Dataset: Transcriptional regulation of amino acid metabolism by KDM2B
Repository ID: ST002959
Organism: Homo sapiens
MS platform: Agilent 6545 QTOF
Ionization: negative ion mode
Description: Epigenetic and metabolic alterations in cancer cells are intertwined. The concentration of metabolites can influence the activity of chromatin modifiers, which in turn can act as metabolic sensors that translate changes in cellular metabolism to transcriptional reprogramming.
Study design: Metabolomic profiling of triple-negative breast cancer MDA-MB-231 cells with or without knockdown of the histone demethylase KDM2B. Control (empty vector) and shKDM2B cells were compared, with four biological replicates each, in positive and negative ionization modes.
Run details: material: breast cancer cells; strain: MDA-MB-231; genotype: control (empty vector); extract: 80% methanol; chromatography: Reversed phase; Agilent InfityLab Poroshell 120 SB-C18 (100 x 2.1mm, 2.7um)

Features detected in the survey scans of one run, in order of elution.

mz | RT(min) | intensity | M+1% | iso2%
431.319 | 18.36 | 8.4e4 | - | -
451.038 | 18.37 | 5.9e4 | - | -
495.028 | 18.37 | 4.2e4 | - | -
425.258 | 18.40 | 5.4e4 | 26 | -
283.021 | 18.40 | 4.0e4 | - | -
545.024 | 18.40 | 3.6e4 | - | -
451.003 | 18.42 | 6.0e4 | - | -
323.014 | 18.43 | 1.6e5 | - | -
376.985 | 18.43 | 4.2e4 | - | -
228.990 | 18.43 | 3.9e4 | - | -
355.020 | 18.44 | 1.3e5 | - | -
440.998 | 18.44 | 5.2e4 | - | -
429.036 | 18.44 | 4.6e4 | - | -
242.943 | 18.45 | 8.8e4 | - | -
253.010 | 18.46 | 4.7e4 | - | -
351.009 | 18.47 | 9.8e4 | - | -
301.012 | 18.47 | 7.1e4 | - | -
283.000 | 18.47 | 4.5e4 | - | -
209.003 | 18.49 | 2.5e5 | - | -
207.017 | 18.49 | 1.4e5 | - | -
180.988 | 18.49 | 9.7e4 | - | -
192.928 | 18.49 | 9.2e4 | - | -
286.997 | 18.49 | 8.4e4 | - | -
353.004 | 18.49 | 5.8e4 | - | -
226.994 | 18.50 | 2.6e5 | - | -
170.986 | 18.50 | 6.7e4 | - | -
483.008 | 18.50 | 6.2e4 | - | -
415.021 | 18.50 | 6.2e4 | - | -
395.034 | 18.50 | 3.5e4 | - | -
92.994 | 18.51 | 1.5e5 | - | -
267.010 | 18.51 | 9.5e4 | - | -
221.946 | 18.51 | 5.3e4 | - | -
299.016 | 18.53 | 5.8e4 | - | -
547.021 | 18.53 | 3.8e4 | - | -
417.000 | 18.55 | 5.5e4 | - | -
435.008 | 18.55 | 3.5e4 | - | -
241.010 | 18.56 | 2.4e5 | - | -
244.069 | 18.56 | 9.2e4 | - | -
348.060 | 18.56 | 5.5e4 | - | -
385.012 | 18.56 | 5.2e4 | - | -
194.988 | 18.57 | 2.1e5 | - | -
317.007 | 18.57 | 8.1e4 | - | -
160.009 | 18.57 | 7.0e4 | - | -
367.003 | 18.57 | 6.7e4 | - | -
431.016 | 18.57 | 5.7e4 | - | -
110.974 | 18.58 | 6.2e4 | - | -
228.990 | 18.58 | 4.4e4 | - | -
397.030 | 18.58 | 4.3e4 | - | -
291.066 | 18.59 | 3.6e5 | - | -
289.073 | 18.59 | 3.3e5 | - | -
294.064 | 18.59 | 2.0e5 | - | -
308.080 | 18.59 | 8.6e4 | - | -
347.095 | 18.59 | 5.3e4 | - | -
348.092 | 18.60 | 7.0e4 | - | -
245.066 | 18.62 | 3.4e5 | - | -
333.080 | 18.62 | 1.6e5 | - | -
364.068 | 18.62 | 8.4e4 | - | -
313.032 | 18.62 | 3.6e4 | - | -
118.035 | 18.63 | 2.8e5 | - | -
144.991 | 18.63 | 1.9e5 | - | -
278.051 | 18.63 | 1.4e5 | - | -
363.072 | 18.64 | 7.9e4 | - | -
344.064 | 18.64 | 4.6e4 | - | -
154.991 | 18.65 | 3.6e4 | - | -
251.053 | 18.66 | 3.0e5 | - | -
230.054 | 18.66 | 3.0e5 | - | -
172.027 | 18.66 | 1.5e5 | - | -
288.077 | 18.66 | 1.2e5 | - | -
164.041 | 18.66 | 1.2e5 | - | -
146.030 | 18.66 | 9.7e4 | - | -
285.001 | 18.66 | 9.0e4 | - | -
347.053 | 18.66 | 6.3e4 | - | -
252.994 | 18.66 | 5.9e4 | - | -
418.996 | 18.66 | 3.8e4 | - | -
264.037 | 18.67 | 2.8e5 | - | -
163.004 | 18.67 | 2.4e5 | - | -
334.076 | 18.67 | 2.4e5 | - | -
201.022 | 18.67 | 1.3e5 | - | -
144.032 | 18.67 | 1.2e5 | - | -
349.055 | 18.67 | 1.2e5 | - | -
116.002 | 18.67 | 1.1e5 | - | -
292.032 | 18.67 | 1.0e5 | - | -
160.027 | 18.67 | 6.8e4 | - | -
152.999 | 18.67 | 5.4e4 | - | -
302.050 | 18.67 | 5.0e4 | - | -
416.061 | 18.67 | 4.5e4 | - | -
365.063 | 18.67 | 4.5e4 | - | -
186.046 | 18.67 | 3.5e4 | - | -
207.046 | 18.69 | 1.8e5 | - | -
141.993 | 18.69 | 8.0e4 | - | -
229.057 | 18.69 | 4.8e4 | - | -
187.043 | 18.70 | 1.7e5 | - | -
295.060 | 18.70 | 1.4e5 | - | -
161.006 | 18.70 | 1.4e5 | - | -
223.020 | 18.70 | 1.2e5 | - | -
251.969 | 18.70 | 9.5e4 | 23 | -
345.060 | 18.70 | 8.3e4 | - | -
208.045 | 18.70 | 5.8e4 | - | -
248.581 | 18.70 | 5.4e4 | - | -
177.018 | 18.71 | 3.6e5 | - | -
157.015 | 18.71 | 2.9e5 | - | -
202.019 | 18.71 | 2.8e5 | - | -
149.023 | 18.71 | 2.3e5 | - | -
193.030 | 18.71 | 2.1e5 | - | -
145.028 | 18.71 | 1.7e5 | - | -
133.011 | 18.71 | 1.6e5 | - | -
360.072 | 18.71 | 4.9e4 | - | -
139.000 | 18.71 | 4.5e4 | - | -
400.052 | 18.71 | 4.2e4 | - | -
378.083 | 18.71 | 3.9e4 | - | -
318.068 | 18.72 | 2.2e5 | - | -
148.027 | 18.72 | 1.7e5 | - | -
335.073 | 18.72 | 1.5e5 | - | -
303.056 | 18.72 | 1.1e5 | - | -
137.005 | 18.72 | 5.9e4 | - | -
165.037 | 18.74 | 2.3e5 | - | -
350.052 | 18.74 | 1.3e5 | - | -
168.835 | 18.74 | 1.1e5 | - | -
192.033 | 18.76 | 2.2e5 | - | -
170.832 | 18.76 | 1.6e5 | - | -
362.075 | 18.76 | 4.2e4 | - | -
280.048 | 18.77 | 3.4e5 | - | -
139.996 | 18.77 | 2.4e5 | - | -
265.033 | 18.77 | 2.4e5 | - | -
293.068 | 18.77 | 1.2e5 | - | -
346.056 | 18.77 | 1.1e5 | - | -
252.967 | 18.77 | 7.2e4 | 27 | -
152.996 | 18.77 | 3.9e4 | - | -
176.022 | 18.78 | 2.9e5 | - | -
281.045 | 18.78 | 2.3e5 | - | -
103.023 | 18.78 | 1.4e5 | - | -
351.048 | 18.78 | 7.6e4 | - | -
238.996 | 18.78 | 6.0e4 | - | -
401.049 | 18.78 | 4.8e4 | - | -
191.931 | 18.78 | 4.3e4 | - | -
372.053 | 18.78 | 3.7e4 | - | -
222.024 | 18.79 | 1.1e5 | - | -
162.042 | 18.79 | 9.5e4 | - | -
287.038 | 18.79 | 6.5e4 | - | -
415.064 | 18.79 | 4.8e4 | - | -
174.828 | 18.79 | 3.6e4 | - | -
279.053 | 18.80 | 1.9e5 | - | -
160.975 | 18.80 | 1.1e5 | - | -
357.041 | 18.80 | 4.2e4 | - | -
129.020 | 18.81 | 1.1e5 | - | -
324.056 | 18.81 | 4.1e4 | - | -
229.916 | 18.81 | 3.7e4 | - | -
173.027 | 18.83 | 2.3e5 | - | -
142.990 | 18.83 | 1.5e5 | - | -
259.049 | 18.83 | 1.4e5 | - | -
172.829 | 18.83 | 8.5e4 | - | -
358.038 | 18.83 | 4.2e4 | - | -
332.041 | 18.84 | 1.4e5 | - | -
288.034 | 18.84 | 8.3e4 | - | -
215.042 | 18.85 | 7.5e4 | - | -
330.049 | 18.85 | 6.8e4 | - | -
402.044 | 18.85 | 4.9e4 | - | -
375.052 | 18.85 | 3.6e4 | - | -
111.019 | 18.86 | 5.6e4 | - | -
252.994 | 18.87 | 6.4e4 | - | -
376.048 | 18.87 | 3.7e4 | - | -
146.011 | 18.88 | 5.2e4 | - | -
308.050 | 18.88 | 4.3e4 | - | -
188.932 | 18.89 | 7.3e4 | - | -
196.985 | 18.89 | 6.6e4 | - | -
136.908 | 18.89 | 4.4e4 | - | -
331.045 | 18.90 | 1.2e5 | - | -
170.990 | 18.90 | 1.1e5 | - | -
414.068 | 18.91 | 3.6e4 | - | -
194.029 | 18.92 | 1.0e5 | - | -
132.013 | 18.92 | 8.9e4 | - | -
103.919 | 18.92 | 3.5e4 | - | -
238.037 | 18.93 | 6.5e4 | - | -
278.057 | 18.93 | 4.5e4 | - | -
132.867 | 18.95 | 7.9e4 | - | -
107.014 | 18.95 | 5.6e4 | - | -
115.919 | 18.98 | 4.6e4 | - | -
180.899 | 19.01 | 9.6e4 | - | -
333.037 | 19.02 | 5.4e4 | - | -
134.864 | 19.02 | 4.2e4 | - | -
231.931 | 19.04 | 1.5e5 | - | -
291.052 | 19.04 | 8.5e4 | - | -
111.019 | 19.04 | 4.8e4 | - | -
258.916 | 19.04 | 4.6e4 | - | -
292.049 | 19.05 | 1.3e5 | - | -
293.045 | 19.06 | 9.2e4 | - | -
102.947 | 19.07 | 7.7e4 | - | -
201.932 | 19.09 | 1.1e5 | - | -
206.033 | 19.13 | 7.0e4 | - | -
186.933 | 19.13 | 5.2e4 | - | -
138.983 | 19.15 | 7.6e4 | - | -
101.023 | 19.22 | 7.2e4 | - | -
247.045 | 19.23 | 8.8e4 | - | -
173.044 | 19.31 | 4.8e4 | - | -
402.994 | 19.33 | 6.3e4 | - | -
176.935 | 19.33 | 1.0e5 | - | -
403.555 | 19.34 | 5.8e4 | 28 | -
426.022 | 19.37 | 1.3e5 | 15 | -
235.022 | 19.41 | 7.1e4 | - | -
178.977 | 19.41 | 5.4e4 | - | -
188.981 | 19.45 | 6.6e4 | - | -
188.022 | 19.45 | 4.9e4 | - | -
382.550 | 19.46 | 8.6e4 | 9 | -
202.038 | 19.46 | 4.1e4 | - | -
234.026 | 19.47 | 8.7e4 | - | -
249.038 | 19.47 | 6.8e4 | - | -
209.027 | 19.51 | 5.8e4 | - | -
257.049 | 19.52 | 3.5e4 | - | -
442.018 | 19.58 | 5.3e4 | 15 | -
98.954 | 19.63 | 1.3e5 | - | -
233.030 | 19.64 | 3.9e4 | - | -
189.018 | 19.70 | 5.1e4 | - | -
164.024 | 19.75 | 4.3e4 | - | -
567.915 | 19.83 | 8.3e4 | - | -
165.020 | 19.87 | 1.6e5 | - | -
163.041 | 19.88 | 1.1e5 | - | -
196.035 | 19.88 | 4.0e4 | - | -
289.058 | 19.96 | 1.1e5 | - | -
521.984 | 20.16 | 4.3e4 | - | -
164.036 | 20.26 | 3.6e4 | - | -
505.988 | 20.28 | 2.2e5 | 14 | -
174.008 | 20.36 | 7.2e4 | - | -
178.023 | 20.39 | 3.8e4 | - | -
173.025 | 20.48 | 3.8e4 | - | -
178.016 | 20.48 | 3.8e4 | - | -
207.836 | 20.60 | 7.8e4 | - | -
174.008 | 20.68 | 8.2e4 | - | -
178.023 | 20.68 | 4.3e4 | - | -
178.015 | 20.70 | 3.9e4 | - | -
146.937 | 20.89 | 1.4e5 | - | -
174.045 | 20.97 | 7.2e4 | - | -
163.004 | 21.14 | 5.3e4 | - | -
142.995 | 21.22 | 3.8e4 | - | -
173.044 | 21.22 | 3.6e4 | - | -
163.041 | 21.27 | 5.8e4 | - | -
174.045 | 21.31 | 6.9e4 | - | -
163.004 | 21.34 | 5.4e4 | - | -
174.045 | 21.45 | 7.5e4 | - | -
173.025 | 21.46 | 3.9e4 | - | -
162.985 | 21.60 | 5.0e4 | - | -
174.045 | 21.85 | 7.4e4 | - | -
163.004 | 21.85 | 5.4e4 | - | -
207.836 | 21.89 | 9.2e4 | - | -
163.004 | 22.18 | 5.6e4 | - | -
146.937 | 22.37 | 1.2e5 | - | -
207.836 | 22.73 | 9.1e4 | - | -
237.003 | 22.88 | 4.0e4 | - | -
174.045 | 23.02 | 8.5e4 | - | -
165.020 | 23.03 | 7.9e4 | - | -
164.926 | 23.28 | 7.3e4 | - | -
165.020 | 23.39 | 7.2e4 | - | -
147.010 | 23.40 | 1.4e5 | - | -
164.926 | 23.42 | 6.9e4 | - | -
174.045 | 23.61 | 8.7e4 | - | -
164.926 | 23.69 | 7.3e4 | - | -
165.020 | 23.80 | 7.4e4 | - | -
164.926 | 23.88 | 7.4e4 | - | -
165.020 | 23.99 | 7.4e4 | - | -
164.926 | 24.12 | 7.0e4 | - | -
165.020 | 24.34 | 7.9e4 | - | -
207.836 | 24.42 | 9.2e4 | - | -
164.926 | 24.44 | 6.8e4 | - | -
147.010 | 24.55 | 1.3e5 | - | -
165.020 | 24.59 | 7.1e4 | - | -
146.937 | 24.78 | 1.2e5 | - | -
147.010 | 25.14 | 1.2e5 | - | -
147.010 | 25.23 | 1.3e5 | - | -
174.008 | 25.61 | 6.1e4 | - | -
165.020 | 25.65 | 7.8e4 | - | -
147.010 | 25.68 | 1.3e5 | - | -
174.008 | 25.70 | 6.6e4 | - | -
146.937 | 25.80 | 1.2e5 | - | -
174.045 | 25.80 | 6.9e4 | - | -
207.931 | 25.83 | 8.1e4 | - | -
174.008 | 25.87 | 6.2e4 | - | -
147.010 | 25.90 | 1.2e5 | - | -
174.045 | 25.96 | 7.1e4 | - | -
165.020 | 26.04 | 7.4e4 | - | -
147.010 | 26.33 | 1.3e5 | - | -
164.926 | 26.37 | 6.9e4 | - | -
174.045 | 26.38 | 7.2e4 | - | -
146.937 | 26.41 | 1.3e5 | - | -
174.008 | 26.42 | 6.2e4 | - | -
174.045 | 26.48 | 7.6e4 | - | -
164.926 | 26.50 | 7.1e4 | - | -
146.937 | 26.79 | 1.2e5 | - | -
165.020 | 26.81 | 7.7e4 | - | -
147.010 | 26.82 | 1.2e5 | - | -
147.010 | 26.96 | 1.2e5 | - | -
207.931 | 26.98 | 7.3e4 | - | -
146.937 | 27.15 | 1.3e5 | - | -
165.020 | 27.27 | 7.8e4 | - | -
147.010 | 27.28 | 1.2e5 | - | -
164.926 | 27.36 | 6.9e4 | - | -
165.020 | 27.52 | 6.7e4 | - | -
146.937 | 27.60 | 1.3e5 | - | -
164.926 | 27.67 | 7.1e4 | - | -
165.020 | 27.83 | 7.3e4 | - | -
165.020 | 28.02 | 8.0e4 | - | -
147.010 | 28.04 | 1.3e5 | - | -
164.926 | 28.19 | 6.5e4 | - | -
207.836 | 28.32 | 9.8e4 | - | -
164.926 | 28.33 | 7.0e4 | - | -
164.926 | 28.55 | 7.0e4 | - | -
207.931 | 28.62 | 1.0e5 | - | -
165.020 | 28.78 | 7.3e4 | - | -
207.931 | 29.03 | 1.0e5 | - | -
207.931 | 29.38 | 9.1e4 | - | -
207.931 | 29.47 | 8.8e4 | - | -
207.931 | 29.57 | 9.0e4 | - | -
207.836 | 29.64 | 8.8e4 | - | -
